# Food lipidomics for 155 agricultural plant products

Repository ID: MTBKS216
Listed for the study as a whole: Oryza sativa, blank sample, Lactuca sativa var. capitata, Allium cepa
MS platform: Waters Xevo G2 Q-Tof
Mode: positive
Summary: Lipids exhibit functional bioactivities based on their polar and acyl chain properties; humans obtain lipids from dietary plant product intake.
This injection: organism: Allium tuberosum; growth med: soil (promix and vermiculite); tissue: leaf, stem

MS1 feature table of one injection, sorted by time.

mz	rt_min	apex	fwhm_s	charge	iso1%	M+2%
932.868	9.55	4.5e2	2	-	-	-
910.806	9.55	3.7e2	2	-	-	-
784.557	9.55	2.7e2	2	-	-	-
894.549	9.55	4.6e2	5	-	-	-
537.428	9.55	4.0e2	1	-	-	-
831.760	9.55	3.7e2	2	-	-	-
129.102	9.55	3.3e2	7	-	-	-
1431.415	9.55	2.5e2	2	-	-	-
536.432	9.55	1.2e3	4	-	-	-
411.383	9.55	4.5e2	2	-	-	-
241.199	9.55	4.2e2	2	-	-	-
783.569	9.56	6.1e2	2	-	-	-
708.661	9.56	5.8e2	5	-	-	-
1038.996	9.56	1.2e3	2	1	83	-
998.913	9.56	6.2e2	3	-	-	-
959.862	9.56	5.6e2	2	-	-	-
961.815	9.56	5.2e2	3	-	-	-
972.863	9.56	5.0e2	2	-	-	-
1468.376	9.56	4.5e2	4	-	-	-
1020.864	9.56	3.1e2	1	-	-	-
1468.401	9.57	1.0e3	3	-	-	-
1081.025	9.57	4.5e2	1	-	-	-
279.160	9.57	4.4e2	3	-	-	-
999.882	9.57	3.8e2	5	-	-	-
971.879	9.57	3.7e2	2	-	-	-
167.032	9.57	3.7e2	3	-	-	-
679.644	9.57	3.2e2	2	-	-	-
411.399	9.57	8.5e2	2	-	-	-
714.469	9.57	3.9e2	2	-	-	-
199.164	9.57	2.5e2	2	-	-	-
149.932	9.58	1.3e3	4	-	-	-
893.542	9.58	6.9e2	3	-	-	-
1007.887	9.58	4.9e2	2	-	-	-
1079.996	9.58	4.4e2	3	-	-	-
694.638	9.58	4.3e2	3	-	-	-
768.748	9.58	3.0e2	3	-	-	-
1470.412	9.58	3.4e2	3	-	-	-
931.872	9.58	3.3e2	1	-	-	-
871.583	9.58	1.2e3	3	-	-	-
149.025	9.58	9.9e2	15	-	-	-
1007.905	9.58	5.8e2	2	-	-	-
872.558	9.58	5.7e2	8	-	-	-
690.518	9.58	5.0e2	2	-	-	-
1040.994	9.58	4.5e2	4	-	-	-
118.087	9.58	3.6e2	2	-	-	-
982.889	9.58	3.1e2	3	-	-	-
129.100	9.58	2.7e2	3	-	-	-
1008.860	9.59	3.7e2	2	-	-	-
697.663	9.59	1.1e3	5	-	-	-
998.883	9.59	8.9e2	4	-	-	-
399.392	9.59	4.3e2	2	-	-	-
856.803	9.60	2.7e2	1	1	67	-
959.873	9.60	4.5e2	4	-	-	-
918.827	9.60	2.8e2	1	-	-	-
342.259	9.60	2.6e2	1	-	-	-
696.666	9.61	1.4e3	3	-	-	-
1006.883	9.61	1.2e3	4	-	-	-
391.277	9.61	1.2e3	4	-	-	-
188.955	9.61	1.2e3	3	-	-	-
170.129	9.61	1.1e3	15	-	-	-
129.106	9.61	3.1e2	3	-	-	-
870.824	9.61	3.0e2	3	-	-	-
962.815	9.61	2.7e2	2	-	-	-
147.934	9.61	1.1e3	5	-	-	-
871.823	9.61	4.0e2	2	-	-	-
759.562	9.61	3.5e2	2	-	-	-
409.381	9.61	3.5e2	2	-	-	-
679.625	9.61	3.4e2	3	-	-	-
982.884	9.61	2.8e2	2	-	-	-
783.575	9.61	2.6e2	2	-	-	-
1050.953	9.61	2.5e2	2	-	-	-
919.836	9.62	3.6e2	1	-	-	-
169.134	9.62	3.1e2	2	-	-	-
872.586	9.62	8.3e2	4	-	-	-
688.493	9.62	7.6e2	3	-	-	-
1007.886	9.62	5.9e2	3	-	-	-
1429.395	9.62	5.8e2	2	-	-	-
970.873	9.62	4.3e2	2	-	-	-
392.294	9.62	4.2e2	3	-	-	-
167.037	9.62	2.8e2	1	-	-	-
190.960	9.62	8.0e2	3	-	-	-
1008.909	9.62	3.9e2	3	-	-	-
691.525	9.62	2.9e2	1	-	-	-
818.769	9.62	2.6e2	4	-	-	-
714.493	9.63	1.1e3	1	-	-	-
708.644	9.63	4.2e2	3	-	-	-
832.790	9.63	4.0e2	2	1	61	-
871.812	9.63	3.9e2	3	-	-	-
894.569	9.63	3.2e2	3	-	-	-
680.634	9.63	2.7e2	2	-	-	-
1127.834	9.63	4.7e2	2	-	-	-
147.933	9.64	1.1e3	7	-	-	-
536.438	9.64	9.4e2	3	-	-	-
782.569	9.64	8.0e2	3	-	-	-
537.442	9.64	6.0e2	3	-	-	-
895.535	9.64	5.1e2	2	-	-	-
919.853	9.64	3.3e2	1	-	-	-
190.958	9.64	8.2e2	32	-	-	-
171.146	9.64	3.7e2	1	-	-	-
894.527	9.64	2.8e2	3	-	-	-
169.129	9.64	2.7e2	3	-	-	-
279.163	9.64	2.5e2	2	-	-	-
688.481	9.65	7.1e2	6	-	-	-
1061.890	9.65	4.7e2	2	-	-	-
782.548	9.65	3.4e2	2	-	-	-
948.894	9.65	3.2e2	3	-	-	-
156.115	9.65	2.9e2	2	-	-	-
383.368	9.65	4.9e2	3	-	-	-
885.815	9.65	3.8e2	6	-	-	-
573.497	9.65	3.3e2	1	-	-	-
994.860	9.65	3.0e2	2	-	-	-
1038.981	9.65	1.4e3	13	-	-	-
1061.935	9.65	4.1e2	1	-	-	-
768.745	9.65	3.7e2	3	-	-	-
695.450	9.65	2.6e2	5	-	-	-
918.851	9.66	5.5e2	4	-	-	-
949.657	9.66	5.4e2	1	-	-	-
1062.916	9.66	8.0e2	3	-	-	-
392.289	9.66	5.5e2	4	-	-	-
697.467	9.66	2.8e2	2	-	-	-
747.612	9.66	2.5e2	3	-	-	-
1425.429	9.67	4.1e2	2	1	140	-
899.827	9.67	1.0e3	5	-	-	-
893.525	9.67	5.9e2	2	-	-	-
149.029	9.67	5.6e2	2	-	-	-
886.827	9.67	2.8e2	2	-	-	-
391.283	9.68	1.5e3	6	-	-	-
1040.983	9.68	5.8e2	1	-	-	-
171.150	9.68	3.8e2	2	-	-	-
950.873	9.68	3.8e2	2	-	-	-
241.202	9.68	3.2e2	4	-	-	-
884.844	9.68	3.1e2	1	-	-	-
689.492	9.68	2.6e2	2	-	-	-
844.788	9.68	1.3e3	5	1	61	30
782.567	9.68	7.7e2	2	-	-	-
918.835	9.68	4.3e2	2	-	-	-
427.380	9.68	4.2e2	3	-	-	-
912.803	9.68	2.9e2	3	-	-	-
998.672	9.68	2.8e2	1	-	-	-
860.808	9.69	1.2e3	5	-	-	-
949.682	9.69	6.5e2	1	-	-	-
714.514	9.69	4.7e2	2	-	-	-
880.825	9.69	4.6e2	6	-	-	-
129.102	9.69	7.1e2	2	-	-	-
1063.906	9.69	4.9e2	1	1	74	-
673.478	9.69	4.4e2	1	-	-	-
995.890	9.69	2.8e2	2	-	-	-
947.684	9.69	2.5e2	3	-	-	-
997.695	9.69	5.1e2	3	-	-	-
911.838	9.69	4.4e2	4	-	-	-
881.839	9.69	4.3e2	6	-	-	-
111.093	9.69	3.3e2	7	-	-	-
782.554	9.69	3.0e2	2	-	-	-
950.663	9.69	2.5e2	2	-	-	-
900.832	9.70	8.9e2	4	-	-	-
1000.684	9.70	6.1e2	2	-	-	-
279.158	9.70	4.6e2	2	-	-	-
758.579	9.70	4.4e2	2	-	-	-
1424.369	9.70	3.1e2	2	-	-	-
948.666	9.70	2.8e2	4	-	-	-
188.959	9.70	8.3e2	14	-	-	-
392.286	9.70	7.6e2	5	-	-	-
769.731	9.70	4.3e2	3	-	-	-
1041.005	9.70	3.6e2	2	-	-	-
999.702	9.71	6.5e2	1	1	63	-
893.564	9.71	3.4e2	2	-	-	-
895.538	9.71	3.0e2	2	-	-	-
149.931	9.71	1.4e3	3	-	-	-
1061.897	9.71	7.4e2	1	-	-	-
997.682	9.71	5.5e2	5	-	-	-
716.510	9.71	3.7e2	2	-	-	-
338.342	9.71	2.6e2	2	-	-	-
949.839	9.72	7.6e2	4	1	94	-
1024.901	9.72	6.3e2	2	-	-	-
409.378	9.72	3.9e2	2	-	-	-
1062.876	9.72	5.7e2	2	-	-	-
1426.355	9.72	5.4e2	2	-	-	-
758.540	9.72	4.4e2	4	-	-	-
537.428	9.72	3.3e2	2	-	-	-
1048.890	9.72	2.6e2	2	-	-	-
199.165	9.72	2.6e2	2	-	-	-
536.438	9.72	8.1e2	2	1	55	-
1046.882	9.72	4.9e2	1	-	-	-
844.761	9.72	3.9e2	2	-	-	-
1000.679	9.72	2.9e2	5	-	-	-
910.840	9.73	1.1e3	2	-	-	-
383.365	9.73	4.2e2	2	-	-	-
198.164	9.73	3.0e2	1	-	-	-
984.883	9.73	1.4e3	5	1	18	-
716.519	9.73	5.2e2	1	-	-	-
768.746	9.73	3.7e2	9	-	-	-
1109.723	9.73	3.4e2	3	-	-	-
948.879	9.73	3.2e2	1	-	-	-
907.517	9.73	2.9e2	2	-	-	-
881.849	9.73	2.7e2	3	-	-	-
1063.882	9.73	2.5e2	3	-	-	-
910.810	9.74	8.7e2	3	-	-	-
908.505	9.74	2.6e2	3	-	-	-
338.333	9.74	6.2e2	2	-	-	-
872.589	9.74	5.7e2	4	1	38	-
894.532	9.74	4.8e2	4	-	-	-
1099.983	9.74	2.8e2	2	-	-	-
906.849	9.75	6.0e2	3	-	-	-
207.148	9.75	4.6e2	2	-	-	-
783.584	9.75	4.3e2	2	-	-	-
1052.913	9.75	3.4e2	1	-	-	-
147.933	9.75	8.8e2	3	-	-	-
906.830	9.75	7.0e2	5	-	-	-
758.589	9.75	4.4e2	2	-	-	-
712.499	9.75	3.5e2	3	-	-	-
613.558	9.75	3.2e2	2	-	-	-
118.087	9.75	2.8e2	2	-	-	-
149.929	9.76	1.3e3	1	-	-	-
1022.870	9.76	8.0e2	2	-	-	-
949.861	9.76	5.4e2	3	-	-	-
125.108	9.76	3.8e2	1	-	-	-
167.034	9.76	3.9e2	3	-	-	-
985.883	9.76	3.5e2	6	-	-	-
536.431	9.76	1.3e3	3	-	-	-
171.150	9.76	4.1e2	2	-	-	-
784.554	9.76	3.4e2	3	-	-	-
1023.896	9.77	1.1e3	5	-	-	-
871.590	9.77	7.2e2	6	-	-	-
873.581	9.77	5.8e2	5	-	-	-
638.672	9.77	1.3e3	2	-	-	-
207.162	9.77	5.1e2	2	-	-	-
871.546	9.78	8.9e2	4	-	-	-
910.834	9.78	5.0e2	2	-	-	-
691.510	9.78	4.4e2	2	-	-	-
782.544	9.78	4.0e2	3	-	-	-
987.845	9.78	3.9e2	3	-	-	-
279.158	9.78	3.3e2	2	-	-	-
716.507	9.78	2.7e2	3	-	-	-
893.538	9.79	7.3e2	6	-	-	-
714.489	9.79	7.2e2	4	1	37	-
621.654	9.79	6.2e2	3	-	-	-
892.520	9.79	2.7e2	2	-	-	-
792.825	9.79	2.5e2	3	-	-	-
894.544	9.79	8.1e2	2	1	30	-
872.594	9.79	5.6e2	1	-	-	-
1038.949	9.79	3.0e2	3	-	-	-
908.807	9.80	5.1e2	2	-	-	-
909.850	9.80	3.2e2	2	-	-	-
1291.273	9.80	4.8e2	2	-	-	-
207.156	9.80	3.8e2	3	-	-	-
169.132	9.80	3.2e2	3	-	-	-
984.910	9.80	3.2e2	1	-	-	-
1061.916	9.80	2.8e2	3	-	-	-
944.850	9.81	5.9e2	4	-	-	-
783.575	9.81	3.3e2	2	-	-	-
209.081	9.81	3.0e2	3	-	-	-
149.023	9.81	1.1e3	7	-	-	-
912.834	9.81	8.6e2	3	-	-	-
167.037	9.81	5.3e2	3	-	-	-
392.278	9.81	4.8e2	4	-	-	-
188.955	9.81	8.1e2	2	-	-	-
392.775	9.81	5.2e2	1	-	-	-
171.130	9.81	3.3e2	2	-	-	-
944.868	9.82	6.0e2	2	-	-	-
688.472	9.82	4.6e2	3	-	-	-
118.085	9.82	2.6e2	4	-	-	-
170.131	9.82	9.8e2	1	-	-	-
167.033	9.82	5.0e2	2	-	-	-
782.568	9.82	4.2e2	5	-	-	-
129.104	9.82	3.8e2	4	-	-	-
847.843	9.82	2.7e2	2	-	-	-
639.684	9.83	7.4e2	2	-	-	-
758.571	9.83	6.1e2	2	-	-	-
872.555	9.83	5.7e2	3	-	-	-
697.481	9.83	2.8e2	4	-	-	-
971.880	9.83	1.1e3	5	-	-	-
621.638	9.83	4.3e2	2	-	-	-
908.834	9.84	7.3e2	1	-	-	-
1038.985	9.84	6.2e2	1	1	92	-
959.658	9.84	5.4e2	2	-	-	-
960.677	9.84	4.0e2	2	-	-	-
129.100	9.84	3.9e2	2	-	-	-
1292.296	9.84	2.8e2	4	-	-	-
935.875	9.84	2.7e2	3	-	-	-
714.506	9.84	5.6e2	10	1	67	-
671.640	9.84	4.1e2	5	-	-	-
873.794	9.84	2.9e2	2	-	-	-
911.838	9.85	1.4e3	2	-	-	-
961.670	9.85	7.1e2	4	1	62	-
1543.442	9.85	4.6e2	1	-	-	-
1325.290	9.85	2.7e2	3	-	-	-
1505.379	9.85	1.0e3	6	-	-	-
872.585	9.85	7.0e2	3	-	-	-
945.850	9.85	3.1e2	3	-	-	-
190.961	9.85	6.1e2	6	-	-	-
1323.243	9.85	5.8e2	4	-	-	-
907.513	9.85	4.6e2	1	-	-	-
1539.414	9.85	3.7e2	3	-	-	-
111.088	9.85	3.0e2	2	-	-	-
759.583	9.85	2.9e2	4	-	-	-
926.860	9.85	2.6e2	4	1	54	-
1541.423	9.86	1.1e3	5	1	93	70
959.694	9.86	7.4e2	5	-	-	-
1539.459	9.86	5.7e2	5	-	-	-
784.550	9.86	4.7e2	3	-	-	-
130.050	9.86	4.4e2	3	-	-	-
912.856	9.86	4.0e2	4	-	-	-
934.896	9.86	3.8e2	5	-	-	-
951.678	9.86	3.7e2	2	-	-	-
710.471	9.86	2.7e2	3	-	-	-
689.482	9.88	9.6e2	5	-	-	-
690.515	9.88	6.6e2	11	-	-	-
989.700	9.89	1.6e3	7	-	-	-
613.576	9.89	1.2e3	3	-	-	-
988.708	9.89	1.1e3	4	-	-	-
987.705	9.89	1.0e3	7	-	-	-
871.563	9.89	1.0e3	12	1	81	-
974.887	9.89	7.1e2	6	-	-	-
873.823	9.89	5.5e2	6	-	-	-
973.901	9.89	3.8e2	3	-	-	-
914.856	9.89	3.2e2	8	-	-	-
1507.391	9.89	2.6e2	6	-	-	-
940.881	9.91	1.4e3	6	1	34	-
990.674	9.91	4.1e2	6	-	-	-
936.860	9.91	3.4e2	5	-	-	-
974.864	9.91	2.7e2	8	1	73	-
864.759	9.92	8.9e2	9	-	-	-
859.656	9.92	5.8e2	6	-	-	-
631.606	9.92	5.6e2	6	-	-	-
928.839	9.92	4.2e2	7	-	-	-
673.472	9.92	2.8e2	6	-	-	-
614.575	9.94	1.1e3	5	1	30	-
630.590	9.94	7.7e2	5	1	53	-
698.678	9.94	4.4e2	7	-	-	-
879.725	9.94	4.2e2	7	-	-	-
537.438	9.94	3.7e2	15	-	-	-
941.839	9.94	3.2e2	7	-	-	-
936.837	9.94	3.2e2	6	-	-	-
862.805	9.94	3.0e2	5	-	-	-
199.169	9.94	2.8e2	6	-	-	-
958.869	9.95	7.9e2	6	-	-	-
188.956	9.95	7.5e2	9	-	-	-
797.795	9.95	5.7e2	4	-	-	-
688.488	9.95	3.8e2	6	-	-	-
1009.886	9.95	3.5e2	5	-	-	-
951.697	9.96	9.2e2	3	-	-	-
1498.408	9.96	8.6e2	4	-	-	-
884.823	9.96	3.0e2	6	-	-	-
392.291	9.97	4.6e2	4	-	-	-
998.884	10.01	2.8e2	5	-	-	-
996.900	10.01	6.2e2	6	-	-	-
111.094	10.01	3.8e2	9	-	-	-
199.175	10.01	3.0e2	5	-	-	-
279.147	10.01	2.6e2	3	-	-	-
147.931	10.02	8.4e2	12	-	-	-
690.499	10.02	6.2e2	7	-	-	-
796.788	10.02	5.4e2	4	-	-	-
778.780	10.02	3.0e2	3	-	-	-
782.539	10.02	2.7e2	2	-	-	-
712.495	10.02	2.7e2	11	-	-	-
892.525	10.02	2.6e2	3	-	-	-
149.934	10.02	7.6e2	2	-	-	-
912.798	10.02	2.7e2	3	-	-	-
391.283	10.03	1.6e3	23	-	-	-
959.855	10.03	7.3e2	2	-	-	-
996.881	10.03	4.5e2	2	-	-	-
778.821	10.03	3.4e2	2	-	-	-
241.198	10.03	2.8e2	2	-	-	-
860.833	10.03	8.4e2	1	-	-	-
958.890	10.03	8.2e2	2	-	-	-
873.561	10.03	3.1e2	4	-	-	-
1060.009	10.03	2.8e2	2	-	-	-
715.496	10.03	2.7e2	8	-	-	-
871.569	10.04	1.2e3	7	-	-	-
241.201	10.04	2.6e2	2	-	-	-
796.771	10.04	8.5e2	4	1	42	-
1501.381	10.04	4.3e2	2	-	-	-
782.561	10.04	4.1e2	4	-	-	-
149.930	10.04	1.1e3	4	-	-	-
758.563	10.04	7.2e2	4	-	-	-
613.574	10.04	3.8e2	2	-	-	-
1079.981	10.04	2.9e2	3	-	-	-
912.865	10.05	5.6e2	3	-	-	-
1499.362	10.05	4.9e2	1	-	-	-
207.153	10.05	3.6e2	3	-	-	-
960.898	10.05	3.3e2	3	-	-	-
786.556	10.05	3.1e2	2	-	-	-
1498.426	10.05	2.6e2	4	-	-	-
872.577	10.06	7.7e2	2	-	-	-
952.847	10.06	6.6e2	1	-	-	-
1463.184	10.06	6.1e2	1	-	-	-
1502.419	10.06	5.2e2	4	-	-	-
999.726	10.06	5.1e2	3	-	-	-
797.782	10.06	4.0e2	3	-	-	-
782.574	10.06	3.1e2	3	-	-	-
719.459	10.06	3.0e2	2	-	-	-
188.956	10.06	7.0e2	2	-	-	-
1059.994	10.07	4.5e2	2	-	-	-
989.848	10.07	4.3e2	3	1	43	-
1033.921	10.07	4.0e2	5	-	-	-
241.204	10.07	2.7e2	4	-	-	-
536.436	10.07	9.1e2	6	-	-	-
392.286	10.07	4.8e2	14	-	-	-
169.134	10.07	2.8e2	2	-	-	-
1026.918	10.08	5.9e2	3	-	-	-
